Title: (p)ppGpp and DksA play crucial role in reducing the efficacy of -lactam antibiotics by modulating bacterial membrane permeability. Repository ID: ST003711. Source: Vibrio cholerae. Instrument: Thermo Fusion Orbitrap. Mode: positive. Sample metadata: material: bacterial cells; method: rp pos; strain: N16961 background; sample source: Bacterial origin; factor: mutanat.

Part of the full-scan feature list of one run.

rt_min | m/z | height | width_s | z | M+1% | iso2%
5.80 | 104.0707 | 3.8e3 | 25 | - | - | -
5.83 | 504.2664 | 2.5e4 | 5 | - | - | -
5.83 | 185.0807 | 2.2e4 | 9 | - | - | -
5.83 | 252.6369 | 2.2e4 | 7 | - | - | -
5.83 | 300.1918 | 1.2e4 | 7 | - | - | -
5.83 | 313.2140 | 7.0e3 | 142 | - | - | -
5.83 | 151.1482 | 6.1e3 | 192 | - | - | -
5.83 | 159.0652 | 6.1e3 | 124 | - | - | -
5.83 | 115.0388 | 4.5e3 | 16 | - | - | -
5.83 | 251.2370 | 4.4e3 | 25 | - | - | -
5.83 | 207.1591 | 4.0e3 | 23 | - | - | -
5.83 | 105.0398 | 3.8e3 | 12 | - | - | -
5.83 | 134.0380 | 3.8e3 | 11 | - | - | -
5.83 | 142.9490 | 3.6e3 | 20 | - | - | -
5.86 | 102.0915 | 2.8e4 | 341 | - | - | -
5.86 | 257.1360 | 5.0e3 | 20 | - | - | -
5.86 | 173.1536 | 4.6e3 | 30 | - | - | -
5.89 | 223.2056 | 1.3e4 | 507 | - | - | -
5.89 | 217.1070 | 6.5e3 | 18 | - | - | -
5.89 | 158.1257 | 4.7e3 | 12 | - | - | -
5.89 | 137.0767 | 3.8e3 | 12 | - | - | -
5.92 | 135.0233 | 8.8e3 | 165 | - | - | -
5.92 | 129.0543 | 6.9e3 | 18 | - | - | -
5.92 | 520.1394 | 5.6e3 | 67 | - | - | -
5.92 | 359.3157 | 5.2e3 | 32 | - | - | -
5.95 | 130.1591 | 1.2e4 | 27 | - | - | -
5.95 | 103.0060 | 3.9e3 | 7 | - | - | -
5.95 | 104.0788 | 3.8e3 | 11 | - | - | -
5.95 | 387.0963 | 3.6e3 | 18 | - | - | -
5.98 | 165.0910 | 1.6e4 | 35 | - | - | -
5.98 | 479.1433 | 8.0e3 | 211 | - | - | -
5.98 | 181.0020 | 5.5e3 | 140 | - | - | -
5.98 | 118.0945 | 4.5e3 | 16 | - | - | -
5.98 | 192.9445 | 4.2e3 | 23 | - | - | -
6.01 | 218.1833 | 4.6e3 | 16 | - | - | -
6.01 | 239.0950 | 4.1e3 | 16 | - | - | -
6.04 | 227.2006 | 1.8e4 | 523 | - | - | -
6.04 | 227.1643 | 5.8e3 | 32 | - | - | -
6.04 | 284.9286 | 5.5e3 | 59 | - | - | -
6.04 | 263.2493 | 4.3e3 | 12 | - | - | -
6.04 | 141.0547 | 4.3e3 | 23 | - | - | -
6.07 | 449.2066 | 2.9e4 | 7 | - | - | -
6.07 | 808.1470 | 2.0e4 | 7 | - | - | -
6.07 | 316.2232 | 2.0e4 | 7 | - | - | -
6.07 | 348.0705 | 1.8e4 | 11 | - | - | -
6.07 | 439.1016 | 1.5e4 | 5 | - | - | -
6.07 | 119.0704 | 4.4e3 | 57 | - | - | -
6.07 | 608.6695 | 4.1e3 | 16 | - | - | -
6.09 | 261.1445 | 3.1e4 | 9 | - | - | -
6.09 | 300.2004 | 2.9e4 | 11 | - | - | -
6.09 | 283.1752 | 2.8e4 | 9 | - | - | -
6.09 | 368.1794 | 2.2e4 | 7 | - | - | -
6.09 | 205.0859 | 1.5e4 | 245 | - | - | -
6.09 | 201.1485 | 1.1e4 | 328 | - | - | -
6.09 | 171.1016 | 8.9e3 | 39 | - | - | -
6.09 | 151.0754 | 6.8e3 | 51 | - | - | -
6.09 | 145.0496 | 5.9e3 | 98 | - | - | -
6.09 | 203.1278 | 5.5e3 | 121 | - | - | -
6.09 | 143.0816 | 5.2e3 | 68 | - | - | -
6.09 | 82.9451 | 5.0e3 | 14 | - | - | -
6.09 | 449.1218 | 5.0e3 | 35 | - | - | -
6.09 | 201.1121 | 4.9e3 | 12 | - | - | -
6.09 | 115.0382 | 4.6e3 | 16 | - | - | -
6.09 | 431.0859 | 4.2e3 | 16 | - | - | -
6.09 | 257.2112 | 3.8e3 | 25 | - | - | -
6.12 | 139.0754 | 2.3e4 | 48 | - | - | -
6.12 | 243.1340 | 1.8e4 | 9 | - | - | -
6.12 | 129.0546 | 7.0e3 | 20 | - | - | -
6.12 | 215.0663 | 4.5e3 | 35 | - | - | -
6.12 | 195.1225 | 4.3e3 | 12 | - | - | -
6.15 | 138.0550 | 1.4e4 | 35 | - | - | -
6.15 | 255.1721 | 1.0e4 | 232 | - | - | -
6.15 | 302.1720 | 9.4e3 | 270 | - | - | -
6.15 | 305.2687 | 9.2e3 | 119 | - | - | -
6.15 | 112.0758 | 6.4e3 | 60 | - | - | -
6.15 | 302.1445 | 5.0e3 | 36 | - | - | -
6.15 | 243.1955 | 4.4e3 | 59 | - | - | -
6.15 | 267.1957 | 4.1e3 | 14 | - | - | -
6.15 | 281.0513 | 4.0e3 | 16 | - | - | -
6.15 | 159.1129 | 3.3e3 | 14 | - | - | -
6.18 | 580.2730 | 1.5e4 | 7 | - | - | -
6.18 | 241.1799 | 6.6e3 | 128 | - | - | -
6.18 | 95.0605 | 5.3e3 | 18 | - | - | -
6.18 | 211.2057 | 5.0e3 | 62 | - | - | -
6.18 | 225.1473 | 4.6e3 | 21 | - | - | -
6.18 | 220.1777 | 4.4e3 | 46 | - | - | -
6.21 | 420.2288 | 2.3e4 | 9 | 3 | 54 | -
6.21 | 183.0992 | 9.5e3 | 16 | - | - | -
6.21 | 241.2047 | 6.3e3 | 28 | - | - | -
6.21 | 195.1228 | 6.1e3 | 25 | - | - | -
6.21 | 177.9925 | 5.3e3 | 46 | - | - | -
6.21 | 216.1288 | 5.0e3 | 27 | - | - | -
6.21 | 211.1328 | 4.9e3 | 44 | - | - | -
6.21 | 341.2665 | 4.6e3 | 37 | - | - | -
6.21 | 104.0788 | 3.4e3 | 20 | - | - | -
6.24 | 478.1462 | 1.1e4 | 216 | - | - | -
6.24 | 293.2881 | 4.7e3 | 25 | - | - | -
6.27 | 373.0378 | 2.0e4 | 9 | - | - | -
6.27 | 161.0122 | 1.0e4 | 305 | - | - | -
6.27 | 215.0891 | 9.0e3 | 12 | - | - | -
6.27 | 368.0824 | 8.5e3 | 7 | - | - | -
6.27 | 251.2007 | 5.2e3 | 21 | - | - | -
6.27 | 255.2683 | 5.0e3 | 32 | - | - | -
6.27 | 131.9615 | 4.1e3 | 12 | - | - | -
6.27 | 239.2370 | 4.1e3 | 20 | - | - | -
6.27 | 256.0792 | 3.9e3 | 12 | - | - | -
6.27 | 175.1108 | 3.8e3 | 74 | - | - | -
6.30 | 237.0793 | 3.5e4 | 302 | - | - | -
6.30 | 148.9758 | 2.2e4 | 16 | - | - | -
6.30 | 417.2341 | 1.3e4 | 16 | - | - | -
6.30 | 173.0288 | 6.8e3 | 108 | - | - | -
6.30 | 209.1151 | 5.0e3 | 21 | - | - | -
6.30 | 164.1363 | 4.6e3 | 21 | - | - | -
6.30 | 145.0860 | 4.5e3 | 23 | - | - | -
6.30 | 193.1223 | 4.3e3 | 32 | - | - | -
6.30 | 167.0227 | 3.8e3 | 14 | - | - | -
6.30 | 186.1570 | 3.7e3 | 16 | - | - | -
6.33 | 467.1021 | 2.5e4 | 355 | - | - | -
6.33 | 241.2162 | 2.2e4 | 583 | - | - | -
6.33 | 469.0991 | 7.0e3 | 204 | - | - | -
6.33 | 185.0057 | 4.6e3 | 7 | - | - | -
6.33 | 225.1097 | 4.4e3 | 27 | - | - | -
6.33 | 159.9823 | 4.2e3 | 51 | - | - | -
6.33 | 181.0495 | 3.3e3 | 27 | - | - | -
6.36 | 251.0485 | 1.6e4 | 7 | - | - | -
6.36 | 306.2429 | 4.8e3 | 16 | - | - | -
6.36 | 229.1436 | 4.1e3 | 28 | - | - | -
6.36 | 299.2469 | 3.9e3 | 23 | - | - | -
6.39 | 416.2280 | 1.6e4 | 7 | - | - | -
6.39 | 129.0542 | 6.8e3 | 41 | - | - | -
6.39 | 284.9286 | 5.2e3 | 25 | - | - | -
6.39 | 81.0172 | 4.3e3 | 34 | - | - | -
6.39 | 100.0394 | 3.4e3 | 32 | - | - | -
6.42 | 177.1638 | 1.2e4 | 133 | - | - | -
6.42 | 280.0968 | 5.8e3 | 92 | - | - | -
6.42 | 163.0183 | 4.3e3 | 27 | - | - | -
6.42 | 251.2370 | 3.7e3 | 20 | - | - | -
6.45 | 195.0877 | 1.8e4 | 503 | - | - | -
6.45 | 247.2269 | 8.0e3 | 138 | - | - | -
6.45 | 207.1592 | 5.2e3 | 74 | - | - | -
6.45 | 112.0839 | 4.7e3 | 14 | - | - | -
6.45 | 128.1152 | 4.7e3 | 25 | - | - | -
6.45 | 115.0386 | 4.6e3 | 20 | - | - | -
6.45 | 431.0859 | 4.3e3 | 14 | - | - | -
6.45 | 243.2319 | 4.2e3 | 18 | - | - | -
6.45 | 122.0894 | 3.3e3 | 11 | - | - | -
6.48 | 316.2231 | 8.2e3 | 9 | - | - | -
6.51 | 593.1579 | 1.0e4 | 192 | 1 | 52 | -
6.51 | 95.0605 | 3.9e3 | 14 | - | - | -
6.54 | 235.2057 | 2.4e4 | 457 | - | - | -
6.54 | 169.0859 | 1.2e4 | 21 | - | - | -
6.54 | 138.0550 | 7.8e3 | 131 | - | - | -
6.54 | 225.1851 | 6.8e3 | 220 | - | - | -
6.54 | 226.1590 | 5.4e3 | 32 | - | - | -
6.54 | 203.0591 | 4.7e3 | 34 | - | - | -
6.54 | 257.1359 | 4.5e3 | 27 | - | - | -
6.54 | 191.1794 | 4.2e3 | 107 | - | - | -
6.54 | 387.0963 | 4.0e3 | 27 | - | - | -
6.54 | 173.1537 | 3.9e3 | 28 | - | - | -
6.54 | 178.9638 | 3.9e3 | 46 | - | - | -
6.57 | 424.2210 | 1.4e4 | 5 | - | - | -
6.57 | 393.0833 | 9.3e3 | 78 | - | - | -
6.57 | 105.0398 | 4.6e3 | 32 | - | - | -
6.57 | 153.0071 | 4.5e3 | 27 | - | - | -
6.60 | 327.2014 | 2.6e4 | 7 | - | - | -
6.60 | 139.0754 | 2.1e4 | 28 | - | - | -
6.60 | 495.0593 | 1.2e4 | 7 | - | - | -
6.60 | 360.2130 | 7.4e3 | 7 | - | - | -
6.60 | 241.2049 | 7.1e3 | 25 | - | - | -
6.60 | 332.2796 | 5.1e3 | 28 | - | - | -
6.60 | 148.0394 | 4.8e3 | 14 | - | - | -
6.60 | 250.2014 | 4.4e3 | 74 | - | - | -
6.60 | 187.0713 | 4.3e3 | 21 | - | - | -
6.63 | 167.1066 | 1.5e4 | 34 | - | - | -
6.63 | 273.2425 | 1.2e4 | 544 | - | - | -
6.63 | 170.0213 | 7.7e3 | 9 | - | - | -
6.63 | 191.0679 | 5.0e3 | 18 | - | - | -
6.63 | 392.2878 | 4.5e3 | 27 | - | - | -
6.63 | 252.1887 | 4.3e3 | 30 | - | - | -
6.66 | 148.9757 | 2.3e4 | 9 | - | - | -
6.66 | 165.0910 | 1.6e4 | 28 | - | - | -
6.66 | 193.0837 | 7.5e3 | 21 | - | - | -
6.66 | 227.1643 | 6.3e3 | 106 | - | - | -
6.66 | 313.1986 | 5.2e3 | 66 | - | - | -
6.66 | 179.1048 | 4.5e3 | 43 | - | - | -
6.66 | 222.1125 | 4.4e3 | 20 | - | - | -
6.66 | 164.9797 | 4.2e3 | 37 | - | - | -
6.66 | 224.0670 | 3.7e3 | 18 | - | - | -
6.69 | 159.9692 | 6.3e3 | 27 | - | - | -
6.69 | 449.1216 | 4.3e3 | 21 | - | - | -
6.69 | 176.9845 | 3.8e3 | 14 | - | - | -
6.69 | 311.2557 | 3.7e3 | 35 | - | - | -
6.69 | 144.9809 | 3.3e3 | 18 | - | - | -
6.72 | 139.0503 | 5.5e3 | 126 | - | - | -
6.72 | 279.2724 | 4.6e3 | 11 | - | - | -
6.75 | 521.8167 | 2.2e4 | 9 | 2 | 59 | -
6.75 | 215.1642 | 1.5e4 | 357 | - | - | -
6.75 | 143.0703 | 1.3e4 | 80 | - | - | -
6.75 | 185.0785 | 9.9e3 | 12 | - | - | -
6.75 | 214.0897 | 6.7e3 | 298 | - | - | -
